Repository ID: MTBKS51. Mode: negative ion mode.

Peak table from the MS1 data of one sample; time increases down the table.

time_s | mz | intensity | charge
86 | 159.895 | 4.1e0 | -
87 | 273.091 | 2.8e1 | -
87 | 116.931 | 2.8e1 | -
87 | 315.002 | 2.1e1 | -
87 | 230.948 | 1.9e1 | -
87 | 354.997 | 1.7e1 | -
87 | 345.040 | 1.7e1 | -
88 | 338.064 | 3.7e1 | -
88 | 637.107 | 2.8e1 | -
88 | 802.985 | 1.2e1 | -
88 | 804.962 | 6.1e0 | -
88 | 824.970 | 5.1e0 | -
88 | 741.023 | 2.5e1 | -
88 | 145.060 | 1.0e1 | -
88 | 727.013 | 7.5e0 | -
89 | 540.915 | 1.8e1 | -
89 | 817.964 | 1.4e1 | -
89 | 289.074 | 7.1e0 | -
89 | 362.008 | 3.5e1 | -
89 | 160.005 | 3.2e1 | -
89 | 330.031 | 2.8e1 | -
89 | 404.043 | 2.0e1 | -
90 | 592.966 | 1.2e1 | -
91 | 721.015 | 1.3e1 | -
91 | 740.046 | 8.1e0 | -
91 | 812.980 | 1.0e1 | -
91 | 691.039 | 9.1e0 | -
91 | 740.003 | 6.9e0 | -
92 | 611.150 | 2.7e1 | -
92 | 716.020 | 1.1e1 | -
92 | 798.008 | 7.8e0 | -
92 | 195.974 | 5.1e0 | -
92 | 662.088 | 1.6e1 | -
93 | 161.984 | 2.5e1 | -
93 | 566.044 | 9.1e0 | -
93 | 183.009 | 7.2e0 | -
93 | 540.909 | 2.4e1 | -
93 | 191.016 | 1.6e1 | -
94 | 849.026 | 3.0e0 | -
95 | 536.888 | 3.0e0 | -
95 | 1023.128 | 1.0e1 | -
95 | 155.953 | 6.1e0 | -
96 | 290.985 | 1.4e1 | -
96 | 195.038 | 1.3e1 | -
96 | 162.893 | 1.4e1 | -
96 | 160.893 | 9.1e0 | -
96 | 188.854 | 6.8e0 | -
97 | 345.908 | 3.3e1 | -
97 | 137.006 | 2.9e1 | -
97 | 540.894 | 2.8e1 | -
97 | 103.921 | 1.1e1 | -
97 | 286.805 | 7.1e0 | -
97 | 660.831 | 6.1e0 | -
97 | 812.948 | 4.1e0 | -
97 | 740.046 | 1.9e1 | -
97 | 195.038 | 1.3e1 | -
98 | 152.896 | 3.0e1 | -
98 | 807.911 | 2.2e1 | -
98 | 609.919 | 7.1e0 | -
99 | 808.927 | 9.1e0 | -
99 | 400.000 | 2.0e1 | -
100 | 446.916 | 1.2e1 | -
100 | 399.988 | 2.3e1 | -
100 | 1133.028 | 2.1e1 | -
100 | 1151.992 | 1.9e1 | -
100 | 767.950 | 1.8e1 | -
100 | 164.892 | 4.1e0 | -
101 | 774.968 | 2.2e1 | -
101 | 358.477 | 2.0e1 | -
101 | 1134.012 | 1.9e1 | -
101 | 195.030 | 1.5e1 | -
101 | 870.917 | 1.2e1 | -
101 | 778.962 | 1.0e1 | -
101 | 117.931 | 8.1e0 | -
101 | 808.949 | 6.1e0 | -
101 | 195.034 | 1.9e1 | -
101 | 496.011 | 1.8e1 | -
101 | 179.998 | 1.5e1 | -
101 | 475.950 | 4.8e0 | -
102 | 1132.019 | 3.7e1 | -
102 | 410.936 | 3.1e1 | -
102 | 413.946 | 1.6e1 | -
102 | 1133.006 | 1.4e1 | -
102 | 410.943 | 3.1e1 | -
102 | 457.940 | 2.8e1 | -
102 | 227.021 | 2.4e1 | -
102 | 116.020 | 2.0e1 | -
102 | 970.180 | 1.6e1 | -
102 | 388.039 | 1.0e1 | -
102 | 809.938 | 8.1e0 | -
103 | 718.068 | 1.3e1 | -
104 | 115.004 | 1.5e1 | -
104 | 183.010 | 1.3e1 | -
104 | 360.138 | 9.3e0 | -
105 | 116.014 | 1.1e1 | -
105 | 115.924 | 7.4e0 | -
106 | 454.936 | 1.1e1 | -
107 | 441.978 | 4.1e0 | -
107 | 146.935 | 7.1e0 | -
108 | 144.069 | 6.9e0 | -
109 | 162.892 | 8.1e0 | -
109 | 102.056 | 6.1e0 | -
109 | 179.051 | 5.1e0 | -
109 | 128.036 | 1.9e1 | -
109 | 159.892 | 5.1e0 | -
110 | 927.265 | 1.8e1 | -
110 | 633.182 | 1.6e1 | -
110 | 188.057 | 1.3e1 | -
110 | 103.925 | 1.2e1 | -
110 | 132.872 | 5.1e0 | -
110 | 664.054 | 1.3e1 | -
110 | 183.014 | 1.3e1 | -
110 | 117.926 | 6.1e0 | -
111 | 436.035 | 1.3e1 | -
111 | 120.999 | 1.2e1 | -
111 | 115.921 | 1.0e1 | -
111 | 162.980 | 8.1e0 | -
111 | 173.864 | 4.1e0 | -
111 | 620.020 | 1.7e1 | -
111 | 419.972 | 3.0e0 | -
112 | 116.926 | 3.1e1 | -
112 | 307.011 | 2.4e1 | -
113 | 427.140 | 3.1e1 | -
113 | 378.019 | 2.6e1 | -
113 | 635.091 | 1.8e1 | -
113 | 309.118 | 1.7e1 | -
113 | 117.020 | 8.4e0 | -
114 | 651.091 | 9.1e0 | -
114 | 103.923 | 8.1e0 | -
114 | 1339.419 | 2.4e1 | -
114 | 762.014 | 1.7e1 | -
114 | 172.955 | 1.5e1 | -
114 | 701.993 | 1.4e1 | -
114 | 178.045 | 1.0e1 | -
115 | 1340.406 | 2.2e1 | -
115 | 102.950 | 1.5e1 | -
115 | 162.894 | 9.1e0 | -
116 | 664.063 | 3.5e1 | -
116 | 149.039 | 6.1e0 | -
118 | 220.065 | 1.2e1 | -
118 | 162.987 | 6.1e0 | -
118 | 145.930 | 6.1e0 | -
118 | 183.013 | 1.3e1 | -
119 | 130.087 | 2.1e1 | -
119 | 568.075 | 1.4e1 | -
119 | 668.087 | 7.1e0 | -
119 | 559.107 | 3.0e0 | -
120 | 146.940 | 1.0e1 | -
121 | 152.902 | 1.8e1 | -
121 | 565.043 | 1.4e1 | -
121 | 700.106 | 2.2e1 | -
122 | 926.278 | 1.2e1 | 2
122 | 456.949 | 5.1e0 | -
123 | 116.926 | 3.0e1 | -
123 | 687.180 | 5.1e0 | -
123 | 1192.378 | 5.1e0 | -
124 | 156.892 | 5.1e0 | -
124 | 161.043 | 1.7e1 | -
124 | 1079.333 | 1.4e1 | -
124 | 100.934 | 6.1e0 | -
125 | 102.950 | 1.9e1 | -
125 | 218.870 | 7.2e0 | -
125 | 698.102 | 1.8e1 | -
125 | 183.017 | 1.3e1 | -
126 | 1385.404 | 1.7e1 | -
126 | 1232.374 | 1.6e1 | 1
126 | 113.024 | 8.1e0 | -
126 | 688.160 | 4.1e0 | -
127 | 152.899 | 1.4e1 | -
128 | 565.029 | 8.9e0 | -
128 | 1692.527 | 6.1e0 | -
129 | 115.928 | 8.5e0 | -
129 | 137.008 | 3.4e1 | -
129 | 685.171 | 1.3e1 | -
129 | 159.890 | 7.1e0 | -
130 | 777.219 | 1.2e1 | -
130 | 178.981 | 5.1e0 | -
130 | 183.013 | 1.7e1 | -
130 | 143.943 | 5.1e0 | -
131 | 117.928 | 9.1e0 | -
131 | 113.023 | 6.1e0 | -
131 | 158.938 | 4.1e0 | -
132 | 937.299 | 6.1e0 | -
135 | 392.026 | 2.5e1 | -
136 | 1181.059 | 3.7e1 | -
136 | 1158.072 | 3.6e1 | -
136 | 1038.184 | 3.3e1 | -
136 | 1269.053 | 2.1e1 | -
136 | 115.022 | 1.5e1 | -
136 | 1145.101 | 3.3e1 | -
136 | 1141.106 | 3.1e1 | -
136 | 178.985 | 2.8e1 | -
136 | 621.890 | 2.7e1 | -
136 | 406.048 | 2.7e1 | -
136 | 583.034 | 2.6e1 | -
136 | 616.054 | 2.2e1 | -
136 | 291.993 | 2.0e1 | -
136 | 843.059 | 2.0e1 | -
136 | 1518.142 | 1.9e1 | -
136 | 346.813 | 1.9e1 | -
136 | 1595.095 | 1.8e1 | -
137 | 163.058 | 2.9e1 | -
137 | 101.024 | 2.7e1 | -
137 | 1917.123 | 2.6e1 | -
137 | 847.028 | 2.6e1 | -
137 | 1222.060 | 2.1e1 | -
137 | 388.039 | 1.8e1 | -
137 | 119.032 | 1.1e1 | -
137 | 138.969 | 8.1e0 | -
137 | 176.000 | 2.9e1 | -
137 | 418.052 | 2.4e1 | -
137 | 128.935 | 1.9e1 | -
137 | 806.992 | 1.5e1 | -
138 | 772.066 | 2.6e1 | -
138 | 620.881 | 2.4e1 | -
138 | 1183.023 | 1.9e1 | -
138 | 721.054 | 1.7e1 | -
138 | 293.095 | 1.4e1 | -
139 | 899.963 | 2.1e1 | -
139 | 370.033 | 1.4e1 | -
140 | 345.908 | 3.7e1 | -
140 | 522.923 | 3.5e1 | -
140 | 115.923 | 1.0e1 | -
140 | 358.023 | 2.2e1 | -
140 | 537.118 | 1.9e1 | -
141 | 424.963 | 3.3e1 | -
141 | 184.868 | 2.0e1 | -
141 | 145.054 | 6.4e0 | -
141 | 154.892 | 4.1e0 | -
141 | 414.017 | 2.1e1 | -
142 | 587.861 | 9.1e0 | -
143 | 158.890 | 3.0e0 | -
143 | 228.872 | 3.0e0 | -
144 | 183.016 | 1.6e1 | -
144 | 502.033 | 1.3e1 | -
144 | 100.927 | 5.4e0 | -
145 | 163.041 | 3.3e1 | -
145 | 119.048 | 1.4e1 | -
145 | 510.048 | 4.2e0 | -
146 | 262.861 | 8.0e0 | -
146 | 102.947 | 1.9e1 | -
146 | 159.893 | 7.1e0 | -
147 | 101.025 | 1.3e1 | -
147 | 183.009 | 9.1e0 | -
147 | 429.985 | 8.1e0 | -
147 | 174.872 | 6.1e0 | -
148 | 356.987 | 2.1e1 | -
148 | 161.047 | 1.6e1 | -
148 | 134.866 | 6.1e0 | -
150 | 152.900 | 1.5e1 | -
150 | 178.976 | 6.1e0 | -
150 | 611.149 | 1.6e1 | -
151 | 146.936 | 1.2e1 | -
152 | 437.956 | 1.9e1 | -
152 | 125.023 | 1.6e1 | -
152 | 161.048 | 1.1e1 | -
153 | 375.048 | 3.0e1 | -
153 | 206.974 | 8.1e0 | -
154 | 115.922 | 1.2e1 | -
154 | 145.927 | 9.2e0 | -
154 | 497.029 | 5.1e0 | -
155 | 493.026 | 3.7e1 | -
155 | 561.970 | 1.2e1 | -
155 | 117.933 | 9.1e0 | -
155 | 185.038 | 6.1e0 | -
155 | 408.024 | 1.1e1 | -
155 | 229.025 | 6.1e0 | -
157 | 134.985 | 7.1e0 | -
157 | 565.028 | 7.1e0 | -
157 | 118.992 | 3.0e0 | -
158 | 190.924 | 4.2e0 | -
159 | 114.056 | 2.6e1 | -
159 | 413.992 | 1.7e1 | -
160 | 156.898 | 1.3e1 | -
160 | 472.961 | 1.9e1 | -
160 | 209.895 | 5.1e0 | -
161 | 161.050 | 6.1e0 | -
161 | 152.901 | 1.3e1 | -
162 | 452.042 | 8.1e0 | -
162 | 172.870 | 5.1e0 | -
163 | 173.870 | 1.0e1 | -
164 | 727.175 | 2.4e1 | -
165 | 187.846 | 3.0e0 | -
165 | 567.107 | 3.0e0 | -
165 | 101.939 | 5.1e0 | -
165 | 507.006 | 4.1e0 | -
166 | 296.001 | 2.2e1 | -
166 | 195.973 | 2.1e1 | -
167 | 128.933 | 6.1e0 | -
167 | 506.085 | 1.0e1 | -
167 | 174.883 | 8.1e0 | -
168 | 218.870 | 9.2e0 | -
168 | 146.942 | 8.1e0 | -
169 | 161.078 | 1.4e1 | -
169 | 374.046 | 1.8e1 | -
169 | 358.025 | 8.1e0 | -
170 | 573.086 | 7.1e0 | -
170 | 118.927 | 3.0e0 | -
170 | 152.900 | 1.1e1 | -
171 | 354.089 | 3.2e1 | -
171 | 115.921 | 1.2e1 | -
173 | 146.934 | 9.1e0 | -
173 | 446.094 | 1.5e1 | -
173 | 105.939 | 3.0e0 | -
175 | 102.949 | 2.0e1 | -
175 | 223.059 | 1.8e1 | -
175 | 229.017 | 5.1e0 | -
175 | 172.876 | 3.0e0 | -
175 | 190.921 | 5.6e0 | -
175 | 352.856 | 5.0e0 | -
177 | 889.245 | 3.4e1 | -
177 | 112.984 | 5.1e0 | -
177 | 159.897 | 4.1e0 | -
178 | 826.018 | 2.1e1 | -
178 | 390.053 | 1.9e1 | -
178 | 552.960 | 8.1e0 | -
179 | 259.013 | 1.1e1 | -
180 | 203.969 | 8.1e0 | -
180 | 158.893 | 6.1e0 | -
180 | 146.896 | 4.4e0 | -
181 | 173.867 | 1.1e1 | -
181 | 115.914 | 7.1e0 | -
181 | 104.924 | 4.1e0 | -
182 | 174.875 | 6.9e0 | -
182 | 158.893 | 6.1e0 | -
182 | 102.951 | 1.9e1 | -
182 | 183.010 | 1.3e1 | -
182 | 117.930 | 9.1e0 | -
183 | 162.981 | 1.0e1 | -
183 | 115.923 | 1.0e1 | -
184 | 146.937 | 1.3e1 | -
187 | 262.856 | 4.1e0 | -
187 | 462.014 | 1.6e1 | -
187 | 159.897 | 6.1e0 | -
188 | 519.966 | 2.5e1 | -
188 | 440.033 | 1.7e1 | -
188 | 374.032 | 1.1e1 | -
188 | 152.900 | 1.0e1 | -
188 | 119.037 | 6.1e0 | -
188 | 492.978 | 4.1e0 | -
189 | 278.984 | 2.2e1 | -
189 | 611.137 | 6.1e0 | -
189 | 146.938 | 9.1e0 | -
189 | 432.105 | 9.1e0 | -
190 | 161.045 | 4.1e0 | -
190 | 378.059 | 2.2e1 | -
192 | 117.927 | 1.0e1 | -
192 | 103.923 | 1.0e1 | -
193 | 109.030 | 1.7e1 | -
193 | 223.064 | 1.1e1 | -
193 | 613.176 | 2.5e1 | -
194 | 175.067 | 4.3e0 | -
194 | 134.986 | 9.1e0 | -
196 | 429.976 | 9.1e0 | -
196 | 101.943 | 5.1e0 | -
197 | 103.919 | 1.2e1 | -
197 | 145.933 | 8.1e0 | -
197 | 390.072 | 2.0e1 | -
197 | 146.947 | 1.0e1 | -
198 | 118.995 | 7.1e0 | -
198 | 134.991 | 6.1e0 | -
199 | 102.948 | 2.1e1 | -
199 | 100.933 | 9.4e0 | -
199 | 114.944 | 5.1e0 | -
199 | 118.989 | 5.9e0 | -
200 | 162.895 | 7.1e0 | -
201 | 784.144 | 2.3e1 | -
201 | 380.044 | 2.3e1 | -
201 | 173.872 | 1.0e1 | -
201 | 178.979 | 9.1e0 | -
201 | 146.936 | 1.5e1 | -
203 | 115.918 | 2.0e1 | -
203 | 734.055 | 9.1e0 | -
203 | 160.894 | 7.1e0 | -
204 | 467.031 | 2.2e1 | -
204 | 311.931 | 1.6e1 | -
204 | 194.926 | 1.6e1 | -
204 | 519.963 | 8.1e0 | -
204 | 921.064 | 3.2e1 | -
204 | 152.895 | 3.2e1 | -
204 | 247.841 | 2.8e1 | -
204 | 953.032 | 2.3e1 | -
204 | 847.140 | 2.1e1 | -
204 | 445.841 | 2.0e1 | -
204 | 936.060 | 1.8e1 | -
204 | 662.900 | 1.4e1 | -
204 | 250.848 | 1.4e1 | -
204 | 874.104 | 1.2e1 | -
204 | 1098.906 | 8.1e0 | -
205 | 420.014 | 2.3e1 | -
205 | 502.978 | 2.6e1 | -
205 | 629.920 | 9.1e0 | -
206 | 179.891 | 7.1e0 | -
206 | 208.039 | 2.6e1 | -
206 | 179.074 | 1.2e1 | -
207 | 103.924 | 8.1e0 | -
208 | 785.145 | 1.1e1 | -
208 | 519.156 | 1.0e1 | -
209 | 551.177 | 3.6e1 | -
209 | 183.017 | 1.5e1 | -
